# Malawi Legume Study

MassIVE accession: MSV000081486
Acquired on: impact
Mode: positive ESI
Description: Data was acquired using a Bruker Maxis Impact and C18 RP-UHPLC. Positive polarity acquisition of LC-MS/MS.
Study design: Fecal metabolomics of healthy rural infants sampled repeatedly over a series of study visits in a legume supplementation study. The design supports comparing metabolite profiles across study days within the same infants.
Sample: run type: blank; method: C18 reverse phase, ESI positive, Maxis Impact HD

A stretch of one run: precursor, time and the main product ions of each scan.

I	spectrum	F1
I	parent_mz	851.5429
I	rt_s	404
m/z|相対強度
87.044|5
88.050|9
197.129|5
204.128|6
226.951|6
233.026|6
239.128|5
289.978|5
338.106|5
367.075|10
386.930|5
393.922|9
454.041|9
466.974|5
469.344|7
472.287|5
473.200|7
476.944|6
494.905|5
499.027|6
534.823|5
623.027|8
689.330|6
707.062|6
750.501|5
754.420|6
759.550|6
771.085|7
805.543|11
806.538|11
823.469|6
831.633|5
847.569|8
848.624|17
849.610|7
851.540|100

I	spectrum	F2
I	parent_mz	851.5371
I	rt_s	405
m/z|相対強度
87.048|3
104.102|3
168.037|4
169.041|4
184.078|4
228.063|4
230.018|3
233.024|5
274.852|5
283.021|3
337.102|9
338.970|3
371.214|4
394.193|4
401.157|3
428.921|3
471.825|5
473.269|3
501.317|5
513.281|4
548.620|4
549.001|3
551.132|3
596.099|4
607.808|3
620.227|3
626.931|3
641.224|3
714.491|4
805.528|10
839.836|4
847.589|15
848.590|3
849.567|4
849.604|4
851.537|100

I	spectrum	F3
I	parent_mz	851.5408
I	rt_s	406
m/z|相対強度
87.046|5
121.099|7
145.089|4
203.137|7
204.085|4
210.056|4
227.133|5
257.076|5
297.204|4
315.918|4
334.038|4
337.108|10
338.106|5
349.187|4
407.853|5
459.385|5
509.186|4
511.951|5
569.130|5
574.381|7
594.483|4
620.882|5
651.441|5
695.484|4
697.279|5
706.109|4
723.487|4
759.469|4
761.920|4
805.520|12
806.543|10
836.027|4
846.606|4
847.601|10
848.586|5
851.547|100

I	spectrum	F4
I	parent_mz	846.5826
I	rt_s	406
m/z|相対強度
87.048|24
101.092|19
128.956|28
268.945|27
287.995|30
316.785|21
319.215|26
337.055|21
337.093|43
358.008|31
405.888|19
426.783|35
428.974|22
437.199|21
459.272|30
497.999|21
531.152|26
532.981|25
541.789|22
550.954|34
557.979|19
567.479|21
571.826|24
598.040|22
627.426|21
689.456|20
709.415|39
747.494|22
805.206|31
805.472|22
805.524|49
806.500|25
831.378|38
835.407|22
844.525|36
846.584|100

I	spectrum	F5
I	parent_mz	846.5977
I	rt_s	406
m/z|相対強度
87.048|71
135.116|39
160.002|57
164.077|41
181.984|47
203.121|43
231.087|63
239.196|43
240.124|41
243.211|73
302.890|39
313.087|47
401.853|43
417.230|39
433.111|78
484.032|71
515.909|45
530.759|67
619.183|39
628.187|39
637.441|43
643.527|41
653.210|49
672.819|41
702.750|61
729.090|43
738.522|57
742.784|57
746.414|43
780.236|53
803.601|45
811.015|49
825.079|47
831.265|45
838.054|39
843.570|100

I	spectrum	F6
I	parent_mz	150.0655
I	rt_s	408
m/z|相対強度
105.034|100
122.100|23

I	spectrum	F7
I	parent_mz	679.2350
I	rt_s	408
m/z|相対強度
159.092|8
181.086|7
184.075|26
195.966|6
197.019|6
226.963|9
254.912|6
277.003|5
288.924|7
290.000|8
321.033|6
337.069|8
337.102|100
338.024|6
340.116|7
361.117|6
365.136|90
366.147|18
367.130|8
367.227|6
372.942|5
378.046|6
382.113|7
462.939|7
522.868|7
530.108|7
534.524|7
536.539|9
538.458|7
571.693|7
602.718|10
638.572|6
675.554|7
677.146|6
677.297|8
677.445|8

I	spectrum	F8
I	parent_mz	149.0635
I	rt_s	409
m/z|相対強度
77.037|18
105.034|100

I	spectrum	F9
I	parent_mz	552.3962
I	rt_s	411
m/z|相対強度
104.105|25
117.089|100
119.015|26
123.105|37
158.963|29
176.096|29
184.072|23
185.075|25
215.027|21
215.141|25
244.150|19
249.261|39
273.190|26
290.204|23
293.909|28
302.206|31
320.734|26
337.104|51
338.106|23
378.316|19
381.073|26
389.241|30
395.305|27
399.929|31
415.998|24
436.224|27
467.177|24
488.305|26
492.982|19
506.364|32
543.373|24
546.428|20
549.721|22
550.344|24
550.434|24
550.823|30

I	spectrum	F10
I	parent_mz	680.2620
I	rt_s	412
m/z|相対強度
135.003|4
175.038|5
192.961|5
242.928|5
243.921|5
270.259|4
284.282|9
337.104|42
338.109|25
365.077|7
365.135|100
365.196|14
366.129|15
367.142|8
373.106|9
441.311|5
462.879|4
489.689|4
492.090|5
537.501|7
538.491|6
539.488|4
546.938|8
550.870|5
555.265|4
592.998|4
600.138|3
640.325|7
649.418|5
669.877|9
676.992|4
677.425|10
677.557|5
678.398|5
678.441|4
678.505|4

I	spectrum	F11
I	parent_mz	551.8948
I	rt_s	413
m/z|相対強度
81.021|33
89.059|36
104.999|36
117.089|100
135.116|39
175.141|33
176.127|38
184.079|59
215.140|67
234.185|43
245.080|46
251.182|28
282.101|36
310.091|33
316.815|39
331.227|38
337.104|39
338.105|30
339.120|52
365.140|59
387.215|51
389.250|33
444.914|33
448.264|48
455.363|30
473.281|41
478.242|49
487.073|36
506.924|48
522.199|41
543.380|74
549.366|30
550.280|31
550.328|48
550.366|30
551.894|57

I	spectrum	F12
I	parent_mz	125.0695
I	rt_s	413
m/z|相対強度
84.962|93
107.064|100
